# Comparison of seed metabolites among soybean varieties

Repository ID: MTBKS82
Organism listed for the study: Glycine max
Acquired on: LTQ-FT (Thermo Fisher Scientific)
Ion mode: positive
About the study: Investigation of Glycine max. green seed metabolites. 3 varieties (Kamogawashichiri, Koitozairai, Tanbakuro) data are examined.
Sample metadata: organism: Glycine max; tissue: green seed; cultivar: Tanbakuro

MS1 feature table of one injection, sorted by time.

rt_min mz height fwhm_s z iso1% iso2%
39.70 379.031 7.7e2 33 - - -
39.70 379.048 7.1e2 20 - - -
39.73 738.368 7.8e2 12 - - -
39.77 235.177 2.5e3 105 - - -
39.77 559.353 1.7e3 85 - - -
39.77 810.531 1.3e3 20 - - -
39.77 745.448 9.5e2 16 - - -
39.77 810.961 9.4e2 12 - - -
39.77 369.266 8.6e2 12 - - -
39.80 781.517 3.0e3 267 - - -
39.80 520.340 2.9e3 18 - - -
39.80 369.255 1.9e3 19 - - -
39.80 780.455 1.4e3 41 - - -
39.80 1119.826 1.2e3 53 - - -
39.80 378.046 1.2e3 47 - - -
39.80 376.052 9.3e2 14 - - -
39.83 609.267 1.7e3 41 - - -
39.83 1132.791 1.0e3 52 - - -
39.87 781.475 2.4e3 230 - - -
39.87 1123.594 1.2e3 27 - - -
39.87 378.009 1.2e3 25 - - -
39.90 1101.639 1.7e3 16 1 67 -
39.90 778.537 1.5e3 12 - - -
39.90 741.537 7.3e2 18 - - -
39.94 1142.662 1.8e3 48 - - -
39.94 1140.705 1.7e3 79 - - -
39.94 810.395 1.7e3 37 - - -
39.94 369.264 1.4e3 72 - - -
39.94 1123.510 1.1e3 23 - - -
39.94 1132.574 8.4e2 16 - - -
39.97 1146.756 2.5e3 32 - - -
39.97 1140.571 1.2e3 95 - - -
39.97 1123.759 1.2e3 16 - - -
39.97 1101.833 1.0e3 14 - - -
39.97 740.461 9.8e2 12 - - -
39.97 810.350 9.4e2 21 - - -
40.04 780.494 3.8e3 326 - - -
40.04 611.288 1.2e3 21 - - -
40.04 559.341 1.1e3 15 - - -
40.04 711.480 1.1e3 17 - - -
